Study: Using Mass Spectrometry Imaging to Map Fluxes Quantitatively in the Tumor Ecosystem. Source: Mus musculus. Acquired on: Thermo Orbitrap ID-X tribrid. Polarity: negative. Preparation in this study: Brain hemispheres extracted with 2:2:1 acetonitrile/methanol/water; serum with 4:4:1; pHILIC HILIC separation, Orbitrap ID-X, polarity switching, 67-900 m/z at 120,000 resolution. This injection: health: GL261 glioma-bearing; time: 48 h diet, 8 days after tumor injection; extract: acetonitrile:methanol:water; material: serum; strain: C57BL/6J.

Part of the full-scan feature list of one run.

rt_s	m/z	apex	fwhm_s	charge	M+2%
831	510.832	1.2e4	19	-	-
831	588.837	1.2e4	14	-	-
831	791.741	1.2e4	14	-	-
831	664.761	1.1e4	19	-	-
831	638.779	1.1e4	23	-	-
831	674.797	1.1e4	6	-	-
831	415.859	9.3e3	16	-	-
831	100.218	9.0e3	16	-	-
831	203.986	8.8e3	16	-	-
831	335.399	8.6e3	10	-	-
831	404.868	8.5e3	16	-	-
831	269.958	8.4e3	16	-	-
831	100.217	8.4e3	16	-	-
831	83.725	8.1e3	16	-	-
831	83.724	8.1e3	16	-	-
831	691.763	7.7e3	18	-	-
831	273.925	7.5e3	18	-	-
831	315.405	6.8e3	12	-	-
831	354.925	6.8e3	10	-	-
831	67.232	6.7e3	16	-	-
831	515.851	6.6e3	8	-	-
831	361.887	6.4e3	18	-	-
831	67.231	6.3e3	16	-	-
831	557.842	6.3e3	8	-	-
831	508.850	6.3e3	14	-	-
831	605.806	6.3e3	19	-	-
831	579.827	6.2e3	10	-	-
831	73.727	6.1e3	16	-	-
831	707.771	6.1e3	12	-	-
831	427.352	5.9e3	21	2	-
831	532.814	5.7e3	18	-	-
831	286.910	5.7e3	18	-	-
831	264.929	5.7e3	27	-	-
831	633.294	5.7e3	10	-	-
831	844.726	5.6e3	14	-	-
831	394.867	5.2e3	12	-	-
831	760.756	4.9e3	12	-	-
831	574.822	4.9e3	10	-	-
831	457.851	4.8e3	25	-	-
831	308.918	4.6e3	16	-	-
831	340.917	4.5e3	23	-	-
831	303.903	4.5e3	14	-	-
831	82.974	4.4e3	21	-	-
831	324.915	4.3e3	8	-	-
831	182.005	3.4e3	10	-	-
831	82.975	3.4e3	14	-	-
831	129.017	3.4e3	17	-	-
831	339.885	3.3e3	23	-	-
831	744.743	3.3e3	17	-	-
831	91.972	3.3e3	12	-	-
831	711.757	3.2e3	14	-	-
831	306.900	3.2e3	21	-	-
831	110.217	3.1e3	12	-	-
831	91.971	3.1e3	12	-	-
831	110.216	3.1e3	12	-	-
831	326.901	2.9e3	18	-	-
831	291.896	2.7e3	19	-	-
833	140.978	1.4e5	19	-	-
833	99.006	8.6e4	19	-	-
833	190.955	6.9e4	19	-	-
833	150.963	4.7e4	19	-	-
833	340.882	4.6e4	21	-	-
833	228.926	3.5e4	16	-	-
833	295.405	2.6e4	16	-	-
833	312.914	2.5e4	16	-	-
833	268.917	2.4e4	16	-	-
833	189.943	2.4e4	21	-	-
833	468.841	2.2e4	16	-	-
833	162.957	2.1e4	21	-	-
833	242.945	1.8e4	16	-	-
833	632.794	1.7e4	16	-	-
833	287.899	1.4e4	21	-	-
833	613.300	1.3e4	16	-	-
833	268.936	1.2e4	17	-	-
833	166.954	1.2e4	19	-	-
833	355.905	1.2e4	12	-	-
833	758.754	1.1e4	17	-	-
833	560.317	1.1e4	14	2	-
833	526.843	1.1e4	12	-	-
833	228.943	1.1e4	21	-	-
833	683.441	1.0e4	16	-	-
833	68.089	9.4e3	12	-	-
833	315.402	9.1e3	14	-	-
833	139.000	9.0e3	17	-	-
833	228.956	8.8e3	19	-	-
833	142.997	8.6e3	21	-	-
833	652.816	8.4e3	14	-	-
833	420.864	8.0e3	16	-	-
833	100.989	8.0e3	17	-	-
833	347.904	7.6e3	14	-	-
833	268.912	7.6e3	16	-	-
833	374.370	7.5e3	14	2	-
833	128.980	7.5e3	14	-	-
833	616.798	7.4e3	23	-	-
833	162.967	7.4e3	19	-	-
833	666.282	7.4e3	16	-	-
833	886.727	7.2e3	10	-	-
833	230.950	7.2e3	21	-	-
833	381.881	7.1e3	14	-	-
833	580.314	6.6e3	14	-	-
833	181.011	6.5e3	21	-	-
833	563.815	6.3e3	19	-	-
833	334.916	6.2e3	21	-	-
833	352.874	6.1e3	25	-	-
833	228.945	6.1e3	21	-	-
833	425.854	5.5e3	21	-	-
833	98.022	5.4e3	27	-	-
833	394.366	5.3e3	18	-	-
833	294.889	5.3e3	16	-	-
833	166.995	5.2e3	16	-	-
833	84.991	5.1e3	27	-	-
833	74.991	4.9e3	21	-	-
833	267.903	4.3e3	23	-	-
833	797.725	3.3e3	21	-	-
833	432.855	2.5e3	27	-	-
833	372.894	2.5e3	19	-	-
835	228.927	3.2e4	14	-	-
835	400.857	2.7e4	12	-	-
835	244.965	2.1e4	17	-	-
835	103.041	1.1e4	15	-	-
835	82.975	8.8e3	19	-	-
835	144.972	8.3e3	12	-	-
835	749.763	6.5e3	14	-	-
835	351.886	5.2e3	21	-	-
835	286.891	4.6e3	19	-	-
835	598.789	4.4e3	19	-	-
835	492.824	3.9e3	21	-	-
835	522.326	3.8e3	23	-	-
835	268.942	3.5e3	14	-	-
835	256.912	3.3e3	21	-	-
837	320.887	5.0e4	23	-	-
837	309.897	6.0e3	21	-	-
837	574.805	4.9e3	23	-	-
837	280.895	4.9e3	25	-	-
837	318.892	4.2e3	27	-	-
837	344.871	3.6e3	36	-	-
837	286.902	3.0e3	16	-	-
839	280.921	1.2e4	36	-	-
839	278.900	9.9e3	34	-	-
839	94.993	7.2e3	9	-	-
839	125.900	5.6e3	11	-	-
839	178.928	2.7e3	13	-	-
839	197.942	2.7e3	15	-	-
841	355.873	2.3e4	11	-	-
841	408.855	2.1e4	13	-	-
841	456.835	1.6e4	13	-	-
841	375.869	1.4e4	11	-	-
841	522.807	1.4e4	13	-	-
841	628.771	1.2e4	13	-	-
841	840.701	9.9e3	11	-	-
841	500.825	7.1e3	15	-	-
841	196.944	5.7e3	11	-	-
841	278.902	4.9e3	15	-	-
841	529.810	2.6e3	9	-	-
843	310.879	1.1e5	9	-	-
843	350.871	6.7e4	11	-	-
843	416.843	5.1e4	11	-	-
843	284.898	1.2e4	9	-	-
843	288.895	8.1e3	9	-	-
843	381.855	5.3e3	11	-	-
843	196.945	4.7e3	11	-	-
843	138.943	3.9e3	18	-	-
843	196.942	3.7e3	16	-	-
843	438.849	3.4e3	9	-	-
846	178.934	2.6e4	9	-	-
846	432.816	1.5e4	9	-	-
846	366.844	1.4e4	9	-	-
846	380.851	1.1e4	9	-	-
846	180.952	9.0e3	13	-	-
846	340.859	8.3e3	9	-	-
846	171.104	7.5e3	9	-	-
846	446.824	7.1e3	11	-	-
846	116.072	6.7e3	22	-	-
846	206.911	5.2e3	9	-	-
846	314.880	4.9e3	9	-	-
846	416.867	3.8e3	11	-	-
846	246.904	3.5e3	11	-	-
846	266.913	3.3e3	9	-	-
846	198.943	2.6e3	11	-	-
848	138.942	3.5e4	11	-	-
848	260.880	3.1e4	11	-	-
848	274.887	2.2e4	11	-	-
848	326.852	2.1e4	9	-	-
848	234.896	9.9e3	16	-	-
848	448.790	8.2e3	7	-	-
848	462.799	5.3e3	9	-	-
848	396.825	5.1e3	11	-	-
848	180.954	4.5e3	9	-	-
848	171.140	4.0e3	93	-	-
848	304.869	3.6e3	9	-	-
848	166.936	3.2e3	14	-	-
848	318.876	3.2e3	9	-	-
848	184.929	3.1e3	11	-	-
848	262.878	2.9e3	11	-	-
850	72.970	4.5e4	14	-	-
850	220.887	3.7e4	11	-	-
850	342.826	1.1e4	11	-	-
850	234.894	9.6e3	23	-	-
850	274.889	9.6e3	20	-	-
850	198.907	9.0e3	14	-	-
850	356.833	6.4e3	18	-	-
850	382.818	6.0e3	9	-	-
850	296.895	5.5e3	23	-	-
850	478.771	5.4e3	11	-	-
850	252.905	4.8e3	18	-	-
850	95.986	4.2e3	14	-	-
850	464.764	4.0e3	9	-	-
850	222.885	3.4e3	16	-	-
850	294.874	3.2e3	25	-	-
850	282.887	2.9e3	9	-	-
850	200.903	2.6e3	11	-	-
852	236.861	2.4e4	11	-	-
852	198.905	1.9e4	14	-	-
852	276.853	1.1e4	14	-	-
852	118.958	9.5e3	14	-	-
852	162.948	9.1e3	14	-	-
852	174.952	7.7e3	14	-	-
852	116.962	7.5e3	11	-	-
852	250.868	7.3e3	16	-	-
852	116.962	7.0e3	14	-	-
852	80.965	6.8e3	16	-	-
852	158.970	5.7e3	14	-	-
852	412.800	5.3e3	14	-	-
852	154.915	5.1e3	11	-	-
852	156.941	5.0e3	27	-	-
852	116.963	4.2e3	14	-	-
852	342.320	4.0e3	16	-	-
852	320.843	3.6e3	9	-	-
852	214.912	3.5e3	23	-	-
852	398.792	3.2e3	11	-	-
852	212.918	2.7e3	11	-	-
855	290.861	1.4e4	18	-	-
855	272.892	1.2e4	20	-	-
855	372.807	8.2e3	14	-	-
855	214.910	7.5e3	16	-	-
855	358.800	7.1e3	11	-	-
855	250.871	6.4e3	14	-	-
855	306.835	5.9e3	11	-	-
855	312.869	5.0e3	14	-	-
855	238.859	4.4e3	11	-	-
855	334.851	4.1e3	14	-	-
855	101.061	3.5e3	27	-	-
855	428.774	3.4e3	9	-	-
855	160.954	3.3e3	9	-	-
855	508.753	3.3e3	11	-	-
855	494.746	3.1e3	9	-	-
855	586.729	3.1e3	11	-	-
855	260.905	2.9e3	14	-	-
855	388.782	2.7e3	9	-	-
855	292.828	2.7e3	9	-	-
855	115.077	2.6e3	18	-	-
857	464.788	5.5e3	14	-	-
857	486.771	5.5e3	14	-	-
857	92.036	2.6e3	27	-	-
857	92.036	2.6e3	27	-	-
859	103.040	1.1e5	18	-	-
859	426.833	9.5e3	16	-	-
859	101.025	5.6e3	20	-	-
859	470.797	5.0e3	18	-	-
859	255.225	4.4e3	25	-	-
859	129.093	3.1e3	34	-	-
859	602.797	2.9e3	23	-	-
859	162.985	2.6e3	23	-	-
862	388.877	1.6e4	20	-	-
862	448.815	1.5e4	16	-	-
862	624.780	6.9e3	11	-	-
862	412.835	5.6e3	23	-	-
862	646.761	4.9e3	11	-	-
862	684.718	4.8e3	11	-	-
862	317.860	4.8e3	50	-	-
862	662.736	3.6e3	14	-	-
862	456.800	2.6e3	18	-	-
864	410.859	1.7e4	16	-	-
864	432.841	1.3e4	16	-	-
864	564.841	7.3e3	18	-	-
864	94.990	5.8e3	77	-	-
864	434.817	5.4e3	16	-	-
864	135.046	4.4e3	36	-	-
864	454.823	3.2e3	29	-	-
864	668.744	2.9e3	11	-	-
864	588.800	2.6e3	27	-	-
866	94.993	8.0e4	11	-	-
866	586.823	1.0e4	16	-	-
866	608.805	9.1e3	14	-	-
866	124.041	3.8e3	38	-	-
866	610.782	3.7e3	18	-	-
866	332.337	3.5e3	50	-	-
866	652.771	3.1e3	16	-	-
866	157.088	2.6e3	20	-	-
866	762.787	2.5e3	34	-	-
868	174.960	2.0e4	45	-	-
868	255.226	3.9e3	14	-	-
868	630.788	3.9e3	14	-	-
868	237.126	3.7e3	34	-	-
868	579.823	3.4e3	9	-	-
868	784.770	3.1e3	18	-	-
868	403.833	2.8e3	36	-	-
871	89.026	8.2e3	16	-	-
871	75.009	3.3e3	54	-	-
871	162.960	2.8e3	41	-	-
873	91.031	1.4e4	25	-	-
873	135.972	6.1e3	27	-	-
873	92.022	2.9e3	36	-	-
875	107.935	3.5e3	29	-	-
875	483.851	2.7e3	18	-	-
877	258.915	4.0e3	45	-	-
880	227.203	1.1e4	20	-	-
880	80.965	9.0e3	59	-	-
880	129.057	4.2e3	75	-	-
880	308.879	2.7e3	32	-	-
882	234.936	1.4e5	104	-	-
882	681.799	2.6e3	27	-	-
882	417.855	2.5e3	45	-	-
884	94.993	1.0e5	38	-	-
884	174.961	2.3e4	47	-	-
884	572.826	1.4e4	91	-	-
884	125.900	1.1e4	54	-	-
884	175.960	9.8e3	111	-	-
884	549.854	5.1e3	29	-	-
884	473.852	4.0e3	79	-	-
884	115.077	2.8e3	29	-	-
886	86.975	1.5e4	88	-	-
886	90.972	2.5e3	52	-	-
889	91.031	1.4e4	16	-	-
889	118.993	6.5e3	43	-	-
889	157.951	4.3e3	16	-	-
889	482.850	2.5e3	75	-	-
891	494.844	3.8e3	32	-	-
891	105.047	2.8e3	41	-	-
891	406.865	2.5e3	66	-	-
893	258.913	9.1e3	36	-	-
893	255.226	4.7e3	39	-	-
893	461.873	3.4e3	86	-	-
893	307.893	2.6e3	59	-	-
895	93.002	1.3e5	20	-	-
898	571.836	5.1e3	50	-	-
898	124.041	3.7e3	20	-	-
898	326.845	3.4e3	100	-	-
898	212.836	2.7e3	25	-	-
900	560.845	7.4e3	84	-	-
900	483.849	2.7e3	11	-	-
902	157.124	8.7e4	68	-	-
902	85.030	2.6e3	72	-	-
904	94.993	8.7e4	14	-	-
904	116.929	4.5e3	61	-	-
904	93.010	3.4e3	25	-	-
907	297.890	3.1e3	23	-	-
907	790.778	2.5e3	59	-	-
909	121.030	5.6e3	36	-	-
909	255.240	4.0e3	88	-	-
909	332.340	3.4e3	61	-	-
909	130.061	2.6e3	27	-	-
911	91.031	1.4e4	18	-	-
911	135.972	4.8e3	16	-	-
911	659.817	4.0e3	84	-	-
911	342.319	3.9e3	23	-	-
911	484.844	3.2e3	88	-	-
911	95.980	2.8e3	23	-	-
916	372.891	3.6e3	25	-	-
916	96.970	2.6e3	57	-	-
918	550.844	1.3e4	86	-	-
918	412.848	3.4e3	54	-	-
918	581.823	2.7e3	63	-	-
920	327.840	5.8e3	113	-	-
920	92.022	4.0e3	34	-	-
920	472.864	4.0e3	54	-	-
920	462.861	3.0e3	81	-	-
923	312.915	4.8e3	57	-	-
923	461.867	2.9e3	34	-	-
923	450.882	2.7e3	52	-	-
925	107.935	5.3e3	18	-	-
925	274.884	3.9e3	36	-	-
925	327.843	3.9e3	61	-	-
925	317.863	3.4e3	68	-	-
927	94.993	9.3e4	18	-	-
927	748.790	5.9e3	77	-	-
927	118.010	2.8e3	68	-	-
929	737.795	2.7e3	66	-	-
932	724.832	9.1e3	88	-	-
932	636.850	4.1e3	86	-	-
932	74.991	4.1e3	18	-	-
932	129.057	3.6e3	29	-	-
934	93.002	1.3e5	11	-	-
934	549.854	9.0e3	27	-	-
934	91.040	5.2e3	23	-	-
934	702.850	4.3e3	70	-	-
936	374.880	6.3e4	91	-	-
936	255.226	3.7e3	11	-	-
936	100.986	3.5e3	18	-	-
936	561.834	2.8e3	86	-	-
939	156.950	2.5e4	59	-	-
939	350.909	2.6e3	18	-	-
941	726.808	6.3e3	68	-	-
941	174.964	6.1e3	32	-	-
941	538.864	3.8e3	18	-	-
941	736.808	3.7e3	52	-	-
941	200.953	2.7e3	79	-	-
943	80.965	1.0e4	41	-	-
943	95.981	2.6e3	32	-	-
945	526.886	5.1e4	84	-	-
945	156.942	7.9e3	23	-	-
945	637.836	4.5e3	79	-	-
945	625.859	3.0e3	81	-	-
945	537.876	3.0e3	45	-	-
948	272.924	2.6e4	75	-	-
948	157.949	8.2e3	104	-	-
948	549.856	5.4e3	14	-	-
948	92.022	2.8e3	20	-	-
948	656.812	2.7e3	66	-	-
948	570.835	2.6e3	43	-	-
950	118.993	4.5e3	13	-	-
952	91.031	1.2e4	29	-	-
957	162.983	1.5e5	11	-	-
